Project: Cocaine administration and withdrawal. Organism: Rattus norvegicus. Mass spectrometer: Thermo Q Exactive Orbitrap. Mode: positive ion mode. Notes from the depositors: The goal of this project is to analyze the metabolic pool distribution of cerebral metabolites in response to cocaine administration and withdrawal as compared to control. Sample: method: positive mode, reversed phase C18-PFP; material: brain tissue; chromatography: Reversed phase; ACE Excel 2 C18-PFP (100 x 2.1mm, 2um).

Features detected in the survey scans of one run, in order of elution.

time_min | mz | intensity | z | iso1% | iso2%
3.11 | 798.4 | 8.4e4 | - | - | -
3.11 | 138.2 | 7.7e4 | - | - | -
3.11 | 792.4 | 5.7e4 | - | - | -
3.11 | 701.3 | 5.7e4 | - | - | -
3.11 | 711.9 | 5.6e4 | - | - | -
3.11 | 629.4 | 5.2e4 | - | - | -
3.11 | 155.1 | 5.2e4 | - | - | -
3.11 | 692.3 | 4.7e4 | - | - | -
3.11 | 697.9 | 4.6e4 | - | - | -
3.11 | 948.3 | 4.1e4 | - | - | -
3.11 | 875.4 | 4.1e4 | - | - | -
3.11 | 957.2 | 4.0e4 | 1 | 87 | -
3.11 | 783.2 | 3.8e4 | - | - | -
3.11 | 646.8 | 3.3e4 | - | - | -
3.11 | 631.8 | 3.2e4 | - | - | -
3.11 | 695.7 | 3.0e4 | 1 | 55 | -
3.11 | 820.1 | 3.0e4 | - | - | -
3.11 | 845.8 | 2.9e4 | 1 | 77 | -
3.11 | 276.1 | 2.8e4 | - | - | -
3.11 | 686.4 | 2.6e4 | - | - | -
3.11 | 773.0 | 9.6e4 | - | - | -
3.11 | 659.7 | 7.9e4 | 1 | 54 | -
3.11 | 993.3 | 7.4e4 | 1 | 52 | -
3.11 | 759.8 | 6.8e4 | - | - | -
3.11 | 608.6 | 5.6e4 | - | - | -
3.11 | 565.1 | 5.1e4 | 1 | 43 | -
3.11 | 746.8 | 4.9e4 | - | - | -
3.11 | 348.2 | 4.5e4 | 1 | 35 | -
3.11 | 800.1 | 4.1e4 | - | - | -
3.11 | 704.0 | 3.6e4 | - | - | -
3.11 | 785.0 | 3.5e4 | - | - | -
3.11 | 850.3 | 3.4e4 | 1 | 60 | -
3.11 | 715.4 | 3.4e4 | - | - | -
3.11 | 710.7 | 3.3e4 | - | - | -
3.11 | 638.1 | 3.0e4 | - | - | -
3.11 | 347.4 | 3.0e4 | - | - | -
3.11 | 158.3 | 3.0e4 | - | - | -
3.11 | 859.7 | 2.9e4 | 1 | 76 | -
3.11 | 984.8 | 2.8e4 | - | - | -
3.12 | 805.1 | 9.0e4 | - | - | -
3.12 | 925.7 | 6.0e4 | 1 | 54 | -
3.12 | 805.7 | 5.0e4 | - | - | -
3.12 | 826.5 | 4.4e4 | - | - | -
3.12 | 717.2 | 3.8e4 | - | - | -
3.12 | 801.0 | 3.7e4 | - | - | -
3.12 | 506.3 | 3.6e4 | - | - | -
3.12 | 844.2 | 3.3e4 | - | - | -
3.12 | 346.2 | 3.3e4 | - | - | -
3.12 | 304.1 | 3.0e4 | - | - | -
3.12 | 861.4 | 2.8e4 | - | - | -
3.13 | 708.4 | 5.4e4 | - | - | -
3.13 | 293.1 | 5.2e4 | - | - | -
3.13 | 188.1 | 5.0e4 | - | - | -
3.13 | 926.1 | 4.9e4 | - | - | -
3.13 | 707.7 | 4.8e4 | - | - | -
3.13 | 748.3 | 4.8e4 | - | - | -
3.13 | 782.7 | 3.9e4 | - | - | -
3.13 | 740.0 | 3.7e4 | - | - | -
3.13 | 977.0 | 3.5e4 | - | - | -
3.13 | 717.6 | 3.4e4 | - | - | -
3.13 | 931.0 | 3.2e4 | - | - | -
3.13 | 787.9 | 3.2e4 | - | - | -
3.13 | 849.0 | 3.1e4 | - | - | -
3.13 | 622.4 | 2.9e4 | - | - | -
3.13 | 689.1 | 2.8e4 | - | - | -
3.13 | 756.2 | 2.7e4 | - | - | -
3.13 | 909.2 | 7.6e4 | - | - | -
3.13 | 908.3 | 7.3e4 | - | - | -
3.13 | 708.1 | 7.0e4 | - | - | -
3.13 | 561.6 | 5.0e4 | 1 | 29 | -
3.13 | 648.3 | 3.9e4 | - | - | -
3.13 | 974.5 | 2.6e4 | - | - | -
3.14 | 895.5 | 1.0e5 | 1 | 37 | -
3.14 | 748.8 | 6.5e4 | - | - | -
3.14 | 728.3 | 5.8e4 | - | - | -
3.14 | 741.1 | 3.0e4 | - | - | -
3.15 | 228.1 | 3.5e4 | - | - | -
3.15 | 582.7 | 3.2e4 | - | - | -
3.15 | 845.2 | 3.1e4 | - | - | -
3.15 | 736.4 | 8.8e4 | - | - | -
3.15 | 594.3 | 6.0e4 | 1 | 29 | -
3.15 | 176.1 | 4.1e4 | - | - | -
3.15 | 840.6 | 3.2e4 | - | - | -
3.15 | 584.5 | 3.2e4 | - | - | -
3.15 | 645.1 | 2.9e4 | - | - | -
3.15 | 705.5 | 2.9e4 | - | - | -
3.15 | 179.2 | 2.8e4 | - | - | -
3.15 | 917.5 | 2.7e4 | - | - | -
3.16 | 212.2 | 4.1e4 | - | - | -
3.16 | 726.1 | 3.9e4 | - | - | -
3.16 | 769.9 | 3.6e4 | - | - | -
3.16 | 359.3 | 3.0e4 | - | - | -
3.16 | 983.3 | 2.8e4 | - | - | -
3.17 | 753.5 | 9.8e4 | - | - | -
3.17 | 661.7 | 4.3e4 | - | - | -
3.17 | 688.4 | 3.2e4 | - | - | -
3.17 | 724.7 | 3.0e4 | - | - | -
3.18 | 792.0 | 9.6e4 | - | - | -
3.18 | 187.0 | 7.3e4 | - | - | -
3.18 | 588.0 | 6.3e4 | 1 | 25 | -
